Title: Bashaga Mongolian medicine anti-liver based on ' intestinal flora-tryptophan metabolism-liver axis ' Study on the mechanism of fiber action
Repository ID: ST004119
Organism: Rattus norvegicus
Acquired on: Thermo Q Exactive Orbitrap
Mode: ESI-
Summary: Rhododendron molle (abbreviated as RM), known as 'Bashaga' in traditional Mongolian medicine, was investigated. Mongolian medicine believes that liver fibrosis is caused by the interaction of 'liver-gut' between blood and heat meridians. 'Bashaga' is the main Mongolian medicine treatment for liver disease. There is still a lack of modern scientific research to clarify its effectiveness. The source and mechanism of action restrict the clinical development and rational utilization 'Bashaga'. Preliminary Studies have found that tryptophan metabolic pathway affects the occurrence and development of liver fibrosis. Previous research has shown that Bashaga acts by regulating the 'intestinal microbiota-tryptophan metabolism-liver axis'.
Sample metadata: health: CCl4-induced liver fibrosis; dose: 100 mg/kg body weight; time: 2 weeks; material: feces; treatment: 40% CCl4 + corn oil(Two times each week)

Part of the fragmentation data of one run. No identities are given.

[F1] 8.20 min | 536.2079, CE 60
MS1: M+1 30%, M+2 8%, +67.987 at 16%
weak (<25%)	96.9584 / 99.9241 / 115.9194 / 213.0779 / 244.0713
strong (>25%)	78.9575

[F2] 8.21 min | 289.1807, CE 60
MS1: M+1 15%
strong (>25%)	92.3431 / 75.6757 / 78.7210 / 69.7150 / 57.7029

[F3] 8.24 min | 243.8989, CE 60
weak (<25%)	89.9241
strong (>25%)	61.9869

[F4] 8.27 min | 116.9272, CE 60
weak (<25%)	116.9272 / 100.9244
strong (>25%)	99.9243

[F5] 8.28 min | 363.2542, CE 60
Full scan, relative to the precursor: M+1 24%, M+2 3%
strong (>25%)	99.9243 / 301.2589 / 363.2527 / 217.8308 / 295.1242 / 102.8568 / 99.8780

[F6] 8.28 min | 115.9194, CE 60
weak (<25%)	115.9193 / 100.9245
strong (>25%)	99.9243

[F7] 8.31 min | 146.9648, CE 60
weak (<25%)	87.9239 / 58.9575
strong (>25%)	61.9869

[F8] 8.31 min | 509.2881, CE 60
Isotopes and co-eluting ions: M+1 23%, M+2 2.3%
weak (<25%)	61.9869 / 79.9559 / 418.6551 / 106.0358 / 213.2349 / 56.0294
strong (>25%)	78.9576

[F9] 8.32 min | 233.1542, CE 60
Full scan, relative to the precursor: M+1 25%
strong (>25%)	92.3416 / 233.1535 / 71.4439 / 201.0106 / 62.0826 / 59.8742

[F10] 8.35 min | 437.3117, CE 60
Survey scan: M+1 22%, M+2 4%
weak (<25%)	92.3409 / 56.7483 / 51.3361 / 92.3460 / 88.3659 / 134.2138 / 51.6985 / 120.6844 / 52.5484 / 96.9426 / 94.5268 / 62.1122
strong (>25%)	78.9575

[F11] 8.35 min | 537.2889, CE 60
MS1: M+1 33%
weak (<25%)	79.9558 / 95.9509 / 234.1893 / 510.9150 / 468.5075 / 78.9918 / 100.8535 / 232.8106 / 78.9575
strong (>25%)	96.9586

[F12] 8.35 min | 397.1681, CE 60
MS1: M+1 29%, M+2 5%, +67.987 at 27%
weak (<25%)	140.5863 / 236.2275 / 73.2301 / 104.1744 / 101.4195 / 126.3144 / 53.6101 / 59.4982 / 78.4114 / 67.1936 / 53.5031
strong (>25%)	99.9246 / 116.9273 / 92.3423

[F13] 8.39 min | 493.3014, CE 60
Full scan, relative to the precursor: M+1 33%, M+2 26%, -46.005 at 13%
strong (>25%)	92.3426 / 78.9574 / 285.4234 / 50.0810 / 85.3593 / 163.2846 / 56.1557 / 61.1274

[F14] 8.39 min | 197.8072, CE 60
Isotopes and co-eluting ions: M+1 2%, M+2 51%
weak (<25%)	107.8645 / 52.9987 / 57.9116
strong (>25%)	162.8380 / 160.8409 / 61.9868

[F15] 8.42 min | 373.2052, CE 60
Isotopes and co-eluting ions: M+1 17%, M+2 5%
strong (>25%)	79.9558

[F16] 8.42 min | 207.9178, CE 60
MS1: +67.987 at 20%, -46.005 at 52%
weak (<25%)	127.8688 / 191.1132 / 125.8712 / 96.9270 / 98.0825
strong (>25%)	61.9870

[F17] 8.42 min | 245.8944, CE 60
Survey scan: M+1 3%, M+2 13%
strong (>25%)	61.9869

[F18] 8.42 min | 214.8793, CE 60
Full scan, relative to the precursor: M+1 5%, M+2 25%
weak (<25%)	149.0289
strong (>25%)	144.0079 / 122.8929 / 61.9868

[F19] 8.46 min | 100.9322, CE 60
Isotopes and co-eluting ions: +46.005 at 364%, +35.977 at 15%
weak (<25%)	100.9245 / 100.9321 / 100.9595
strong (>25%)	99.9243

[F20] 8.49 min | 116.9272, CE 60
weak (<25%)	116.9271 / 100.9245
strong (>25%)	99.9243

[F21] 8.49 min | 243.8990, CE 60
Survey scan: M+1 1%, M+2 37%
weak (<25%)	89.9242
strong (>25%)	61.9869

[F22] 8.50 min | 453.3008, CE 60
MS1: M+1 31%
strong (>25%)	92.3403 / 92.3456 / 220.2409 / 109.5477 / 101.6867 / 64.2108

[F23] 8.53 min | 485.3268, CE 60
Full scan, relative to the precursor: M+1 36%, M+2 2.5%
strong (>25%)	92.3438 / 128.3169 / 58.7413 / 50.7729 / 52.6067

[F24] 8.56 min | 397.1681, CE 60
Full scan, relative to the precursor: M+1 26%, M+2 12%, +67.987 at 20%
weak (<25%)	115.9193 / 341.6850 / 237.8530 / 116.1041 / 56.8889
strong (>25%)	99.9241 / 116.9274

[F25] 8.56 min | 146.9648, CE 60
weak (<25%)	87.9238 / 58.9575
strong (>25%)	61.9869

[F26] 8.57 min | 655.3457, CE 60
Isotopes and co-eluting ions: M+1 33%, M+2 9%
weak (<25%)	650.8222 / 603.2645 / 96.9680 / 60.0124
strong (>25%)	78.9575

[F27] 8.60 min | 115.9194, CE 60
weak (<25%)	115.9193 / 100.9244
strong (>25%)	99.9243

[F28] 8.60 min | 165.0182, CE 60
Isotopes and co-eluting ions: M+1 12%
strong (>25%)	61.9868 / 92.3416 / 89.9241 / 73.1751 / 61.2368 / 152.4553 / 72.1379 / 67.7709 / 65.0723 / 66.5192 / 65.1017

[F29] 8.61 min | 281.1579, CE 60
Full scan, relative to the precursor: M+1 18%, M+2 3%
strong (>25%)	92.3444 / 86.7113 / 126.8170 / 63.1428 / 81.3473 / 119.9061 / 55.3579 / 56.9328

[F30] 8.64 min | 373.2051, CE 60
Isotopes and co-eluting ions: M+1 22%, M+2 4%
weak (<25%)	92.3440 / 182.0361 / 53.7139 / 65.5881 / 73.2172 / 53.9509
strong (>25%)	79.9559

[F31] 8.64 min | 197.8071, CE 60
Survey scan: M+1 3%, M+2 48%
weak (<25%)	136.4974 / 114.3402 / 76.8605 / 68.1988 / 64.3832
strong (>25%)	162.8381 / 61.9869 / 160.8410

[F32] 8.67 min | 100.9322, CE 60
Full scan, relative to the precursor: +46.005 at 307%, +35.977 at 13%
weak (<25%)	50.9233
strong (>25%)	100.9320

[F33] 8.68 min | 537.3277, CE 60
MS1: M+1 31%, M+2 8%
strong (>25%)	96.9584 / 78.9576 / 241.2403 / 286.9612 / 180.1459 / 100.9816 / 87.9040 / 455.2706 / 215.7551 / 138.9616 / 50.9616

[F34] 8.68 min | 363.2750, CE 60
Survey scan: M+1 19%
strong (>25%)	92.3429 / 233.5797 / 138.2202 / 122.8585 / 131.9750 / 131.6057 / 150.3621 / 89.8002 / 69.6686 / 106.3014

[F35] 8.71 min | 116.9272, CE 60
weak (<25%)	116.9271 / 100.9245
strong (>25%)	99.9244

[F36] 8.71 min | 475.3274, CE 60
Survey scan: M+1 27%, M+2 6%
weak (<25%)	353.4828 / 76.2614 / 83.5985 / 91.6611 / 96.7389 / 148.0749 / 52.9599 / 64.4619 / 104.6781 / 63.7472 / 83.2113 / 50.3248 / 50.1189
strong (>25%)	92.3424

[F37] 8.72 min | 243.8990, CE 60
strong (>25%)	61.9869

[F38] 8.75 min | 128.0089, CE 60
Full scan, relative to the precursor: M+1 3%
strong (>25%)	86.4600 / 107.9192 / 100.6109 / 77.2002 / 64.1556 / 55.6274 / 57.0009

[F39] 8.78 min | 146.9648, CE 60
weak (<25%)	87.9238 / 58.9576
strong (>25%)	61.9869

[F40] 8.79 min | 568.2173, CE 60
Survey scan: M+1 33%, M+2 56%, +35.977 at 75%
weak (<25%)	245.1236 / 321.2784 / 255.1634 / 501.1318 / 229.9420 / 413.1045
strong (>25%)	125.8719 / 157.8617
